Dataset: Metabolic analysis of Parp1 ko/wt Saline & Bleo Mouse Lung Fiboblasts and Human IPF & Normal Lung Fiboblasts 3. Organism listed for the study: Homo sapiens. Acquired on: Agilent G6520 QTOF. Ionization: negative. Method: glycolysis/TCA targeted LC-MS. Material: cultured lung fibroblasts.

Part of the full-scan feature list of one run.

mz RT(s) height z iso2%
304.907 1157 5.9e2 - -
179.030 1158 1.1e3 - -
132.934 1158 9.6e2 - -
302.906 1158 7.4e2 - -
117.017 1158 7.4e2 - -
425.092 1158 7.0e2 - -
134.036 1159 1.6e3 - -
94.980 1160 8.2e2 - -
234.995 1160 7.6e2 - -
171.102 1160 5.8e2 - -
196.036 1161 1.6e3 - -
273.004 1161 8.7e2 - -
155.946 1161 6.8e2 - -
87.008 1162 1.3e3 - -
154.995 1162 8.3e2 - -
302.912 1162 7.3e2 - -
213.004 1162 6.2e2 - -
199.042 1163 1.1e3 - -
940.008 1163 9.2e2 - -
1177.238 1163 6.6e2 - -
295.994 1163 6.1e2 - -
1007.997 1163 5.8e2 - -
728.995 1163 5.7e2 - -
402.991 1164 1.1e3 - -
959.982 1165 1.5e3 - -
176.042 1165 7.3e2 - -
116.069 1165 6.8e2 - -
580.029 1166 1.4e3 1 -
121.031 1166 8.9e2 - -
601.008 1166 5.9e2 - -
176.047 1167 6.5e2 - -
223.018 1167 5.9e2 - -
176.981 1168 9.4e2 - -
296.873 1168 7.7e2 - -
654.937 1168 7.1e2 - -
284.270 1168 6.8e2 - -
259.021 1168 6.3e2 - -
1010.021 1168 5.8e2 - -
258.919 1169 1.0e3 - -
85.029 1171 1.4e3 - -
206.966 1172 1.2e3 - -
176.838 1172 9.4e2 - -
192.900 1172 7.2e2 - -
1034.990 1172 6.6e2 - -
284.267 1174 9.5e2 - -
227.199 1174 6.5e2 - -
685.200 1175 1.4e3 1 35
275.018 1175 5.8e2 - -
168.990 1176 1.4e3 - -
143.107 1176 1.2e3 - -
176.841 1176 8.9e2 - -
270.935 1176 7.1e2 - -
234.921 1176 6.6e2 - -
119.136 1177 1.4e3 - -
403.007 1177 9.4e2 - -
274.051 1177 9.4e2 - -
439.964 1177 7.4e2 - -
229.010 1178 8.8e2 - -
176.983 1179 9.5e2 - -
978.977 1179 6.1e2 - -
299.005 1180 7.4e2 - -
270.931 1181 9.3e2 - -
114.924 1181 6.5e2 - -
171.105 1182 5.6e2 - -
193.052 1183 7.2e2 - -
178.841 1184 1.2e3 - -
174.953 1185 1.5e3 - -
896.018 1185 1.1e3 - -
194.902 1185 6.2e2 - -
487.281 1186 1.1e3 - -
174.828 1186 9.6e2 - -
433.293 1188 6.9e2 - -
152.937 1189 9.1e2 - -
129.020 1189 6.7e2 - -
233.924 1189 6.6e2 - -
248.044 1189 6.5e2 - -
235.179 1190 6.9e2 - -
258.919 1191 1.3e3 - -
171.137 1191 8.4e2 - -
166.974 1191 7.4e2 - -
230.918 1191 7.3e2 - -
281.249 1192 6.8e2 - -
292.889 1192 6.7e2 - -
168.835 1193 1.5e3 - -
156.989 1194 1.6e3 - -
176.838 1194 7.7e2 - -
470.252 1194 7.5e2 - -
171.101 1194 6.7e2 - -
288.909 1196 1.1e3 - -
227.201 1197 7.1e2 - -
755.982 1198 1.0e3 - -
248.040 1198 6.7e2 - -
909.057 1198 5.7e2 - -
241.216 1199 8.9e2 - -
180.838 1199 7.0e2 - -
230.913 1199 6.8e2 - -
178.840 1200 9.6e2 - -
465.976 1200 6.9e2 - -
258.921 1201 1.4e3 - -
514.881 1201 9.5e2 - -
521.933 1201 8.7e2 - -
346.055 1201 8.6e2 - -
424.975 1201 8.4e2 - -
330.908 1201 6.8e2 - -
501.944 1202 6.7e2 - -
404.994 1202 6.0e2 - -
499.951 1203 1.1e3 - -
130.084 1203 6.2e2 - -
537.909 1204 1.5e3 - -
478.993 1204 1.1e3 - -
503.996 1204 6.7e2 - -
208.071 1204 6.5e2 - -
441.125 1205 1.5e3 - -
440.039 1205 1.0e3 - -
503.989 1205 5.7e2 - -
428.028 1206 1.1e3 - -
539.905 1206 8.0e2 - -
1008.004 1206 5.7e2 - -
882.022 1207 7.0e2 - -
581.956 1207 6.6e2 - -
1010.021 1207 6.6e2 - -
478.083 1207 6.2e2 - -
234.922 1209 8.1e2 - -
116.070 1209 5.8e2 - -
219.561 1211 8.7e2 - -
270.933 1212 9.4e2 - -
248.040 1212 7.7e2 - -
248.885 1212 7.7e2 - -
250.979 1212 5.7e2 - -
192.024 1213 5.8e2 - -
939.999 1213 5.8e2 - -
959.983 1214 1.5e3 - -
168.834 1214 1.5e3 - -
306.074 1214 1.5e3 - -
255.821 1214 6.2e2 - -
281.245 1216 7.7e2 - -
130.087 1216 7.4e2 - -
274.050 1218 8.0e2 - -
235.180 1218 6.4e2 - -
92.927 1219 5.8e2 - -
325.018 1220 9.0e2 - -
306.853 1220 6.8e2 - -
288.908 1221 9.9e2 - -
299.002 1221 6.7e2 - -
978.983 1221 5.6e2 - -
192.956 1222 1.4e3 - -
248.043 1222 1.0e3 - -
234.919 1222 8.7e2 - -
709.938 1222 6.0e2 - -
706.988 1223 1.2e3 - -
856.982 1223 6.3e2 - -
285.098 1224 9.7e2 - -
209.934 1224 7.5e2 - -
192.901 1224 6.8e2 - -
129.091 1224 5.9e2 - -
250.979 1224 5.6e2 - -
896.018 1225 1.1e3 - -
234.923 1226 8.2e2 - -
171.136 1226 7.3e2 - -
299.006 1226 7.2e2 - -
312.908 1226 5.9e2 - -
235.177 1227 6.9e2 - -
406.953 1229 9.6e2 - -
193.052 1229 7.9e2 - -
342.043 1231 1.3e3 - -
380.012 1231 9.5e2 - -
156.943 1231 8.3e2 - -
172.058 1231 5.9e2 - -
115.078 1232 8.1e2 - -
417.967 1232 5.7e2 - -
984.007 1233 1.2e3 - -
234.921 1233 1.0e3 - -
176.044 1233 9.6e2 - -
431.948 1233 6.6e2 - -
216.050 1234 1.0e3 - -
241.010 1234 8.5e2 - -
96.970 1234 7.2e2 - -
194.904 1235 8.5e2 - -
452.874 1235 8.0e2 - -
193.055 1235 6.2e2 - -
450.876 1237 1.4e3 - -
168.835 1237 9.9e2 - -
241.013 1237 7.6e2 - -
398.954 1237 7.5e2 - -
470.256 1237 6.6e2 - -
378.943 1238 1.2e3 - -
377.946 1238 1.1e3 - -
978.971 1238 6.6e2 - -
292.891 1239 7.9e2 - -
909.049 1239 5.6e2 - -
434.904 1240 1.2e3 - -
233.923 1240 9.0e2 - -
134.890 1241 1.6e3 - -
94.980 1241 9.6e2 - -
227.202 1241 5.7e2 - -
208.072 1243 6.3e2 - -
170.909 1243 6.0e2 - -
168.911 1244 9.8e2 - -
1063.022 1245 7.4e2 - -
325.019 1245 7.3e2 - -
250.980 1245 6.4e2 - -
230.912 1245 6.0e2 - -
261.057 1246 1.6e3 - -
989.013 1246 6.0e2 - -
691.974 1247 1.6e3 - -
193.050 1247 8.0e2 - -
156.946 1247 6.5e2 - -
281.248 1247 5.8e2 - -
155.945 1248 9.1e2 - -
192.901 1250 9.3e2 - -
136.889 1250 6.8e2 - -
489.274 1250 5.7e2 - -
157.122 1251 1.3e3 - -
336.896 1251 7.7e2 - -
208.069 1251 6.1e2 - -
517.937 1251 5.7e2 - -
257.922 1251 5.6e2 - -
285.099 1252 1.1e3 - -
241.217 1252 7.4e2 - -
108.901 1252 6.5e2 - -
121.031 1253 6.8e2 - -
306.855 1253 5.7e2 - -
487.284 1254 1.1e3 - -
463.992 1254 7.3e2 - -
270.880 1254 7.2e2 - -
292.891 1254 5.8e2 - -
364.886 1254 5.7e2 - -
553.901 1254 5.6e2 - -
983.999 1255 1.2e3 - -
292.887 1255 9.3e2 - -
119.135 1256 1.2e3 - -
250.979 1256 6.9e2 - -
230.915 1256 6.4e2 - -
515.945 1256 5.9e2 - -
155.947 1257 9.0e2 - -
257.821 1257 6.0e2 - -
142.019 1259 6.5e2 - -
171.134 1260 6.5e2 - -
255.821 1260 6.4e2 - -
197.041 1261 8.4e2 - -
284.265 1261 8.2e2 - -
208.068 1261 7.7e2 - -
305.025 1262 8.1e2 - -
274.050 1262 8.1e2 - -
978.973 1262 7.5e2 - -
150.943 1262 5.9e2 - -
336.894 1264 7.4e2 - -
287.911 1264 5.7e2 - -
246.889 1265 1.5e3 - -
134.888 1265 9.6e2 - -
248.884 1265 9.2e2 - -
281.247 1265 7.2e2 - -
306.853 1265 6.7e2 - -
312.905 1266 8.3e2 - -
114.925 1266 6.6e2 - -
693.971 1267 5.8e2 - -
229.010 1268 7.0e2 - -
470.253 1268 7.0e2 - -
284.842 1268 6.1e2 - -
325.014 1270 8.3e2 - -
188.902 1270 5.8e2 - -
371.537 1271 1.2e3 - -
233.922 1271 1.2e3 - -
364.889 1271 5.8e2 - -
116.969 1272 1.3e3 - -
299.001 1272 6.8e2 - -
744.081 1273 1.0e3 - -
857.967 1273 8.9e2 - -
227.200 1273 7.1e2 - -
782.021 1274 6.5e2 - -
197.040 1275 7.7e2 - -
115.075 1275 6.9e2 - -
257.818 1275 6.3e2 - -
299.007 1275 6.0e2 - -
364.885 1276 6.4e2 - -
171.137 1277 8.2e2 - -
250.978 1277 6.7e2 - -
1007.991 1277 5.8e2 - -
256.234 1278 1.1e3 - -
248.043 1280 8.8e2 - -
223.020 1281 7.3e2 - -
332.908 1281 5.9e2 - -
263.050 1281 5.6e2 - -
288.908 1283 1.6e3 - -
338.990 1284 1.6e3 - -
152.938 1284 9.7e2 - -
292.895 1285 6.0e2 - -
345.086 1285 5.9e2 - -
281.250 1286 6.9e2 - -
246.891 1287 1.2e3 - -
209.932 1287 9.5e2 - -
503.956 1289 1.0e3 - -
248.884 1289 9.0e2 - -
882.022 1289 6.6e2 - -
305.021 1289 6.2e2 - -
134.891 1290 1.2e3 - -
116.972 1290 1.0e3 - -
332.913 1290 7.6e2 - -
299.004 1290 7.5e2 - -
194.902 1290 7.2e2 - -
581.957 1290 5.8e2 - -
168.909 1292 8.7e2 - -
208.070 1292 8.2e2 - -
306.855 1292 6.5e2 - -
310.901 1292 6.1e2 - -
557.883 1292 5.7e2 - -
176.983 1293 1.0e3 - -
168.912 1293 8.5e2 - -
170.832 1293 7.8e2 - -
959.984 1294 1.2e3 - -
233.924 1294 1.2e3 - -
292.890 1294 9.2e2 - -
284.846 1294 6.2e2 - -
227.199 1294 5.7e2 - -
330.918 1295 1.2e3 - -
227.203 1295 6.8e2 - -
108.901 1295 6.1e2 - -
116.968 1296 1.3e3 - -
246.887 1296 9.1e2 - -
176.044 1296 9.1e2 - -
209.933 1297 8.4e2 - -
487.289 1297 8.1e2 - -
1034.987 1297 6.7e2 - -
982.640 1297 5.9e2 - -
288.907 1298 1.5e3 - -
257.924 1298 8.3e2 - -
194.903 1298 6.8e2 - -
170.909 1298 6.0e2 - -
92.928 1298 5.9e2 - -
156.989 1299 1.2e3 - -
274.048 1299 9.1e2 - -
276.929 1300 6.3e2 - -
325.018 1301 6.4e2 - -
136.885 1301 5.9e2 - -
263.050 1301 5.6e2 - -
984.003 1302 1.2e3 - -
248.043 1303 8.3e2 - -
134.864 1303 6.9e2 - -
959.976 1305 9.4e2 - -
248.884 1305 7.1e2 - -
310.898 1305 6.9e2 - -
132.867 1305 6.6e2 - -
440.946 1306 1.1e3 - -
234.921 1306 9.5e2 - -
134.893 1306 9.0e2 - -
424.974 1308 8.6e2 - -
197.043 1308 8.3e2 - -
130.085 1308 6.2e2 - -
314.904 1308 5.9e2 - -
285.099 1309 1.2e3 - -
270.879 1309 5.7e2 - -
940.005 1310 9.6e2 - -
176.045 1310 8.9e2 - -
305.021 1310 7.7e2 - -
1177.243 1310 7.4e2 - -
1046.009 1310 5.8e2 - -
197.038 1312 1.2e3 - -
234.917 1313 8.0e2 - -
299.007 1314 6.2e2 - -
728.994 1316 8.0e2 - -
583.897 1316 7.6e2 - -
639.858 1316 6.5e2 - -
554.931 1316 6.3e2 - -
158.925 1317 1.4e3 - -
691.973 1317 1.4e3 1 38
132.936 1317 1.2e3 - -
338.987 1317 1.1e3 - -
528.970 1317 1.1e3 - -
256.235 1317 1.0e3 - -
1012.985 1317 8.1e2 - -
1034.988 1317 7.6e2 - -
1010.021 1317 7.0e2 - -
346.056 1317 7.0e2 - -
553.973 1317 6.4e2 - -
223.017 1317 6.2e2 - -
655.830 1318 7.7e2 - -
294.990 1318 6.2e2 - -
229.011 1319 7.2e2 - -
657.828 1319 7.0e2 - -
535.953 1319 6.1e2 - -
119.136 1320 1.2e3 - -
408.009 1320 9.4e2 - -
617.873 1320 8.8e2 - -
272.881 1320 6.1e2 - -
372.966 1320 5.9e2 - -
549.945 1320 5.8e2 - -
176.043 1321 9.8e2 - -
547.938 1321 9.4e2 - -
549.952 1321 6.1e2 - -
448.001 1322 1.3e3 - -
982.402 1322 7.1e2 - -
176.981 1323 8.2e2 - -
1007.998 1323 7.1e2 - -
619.869 1324 6.8e2 - -
193.052 1325 7.9e2 - -
246.888 1327 1.4e3 - -
143.106 1327 7.5e2 - -
227.202 1327 5.7e2 - -
194.903 1329 9.7e2 - -
193.053 1329 9.3e2 - -
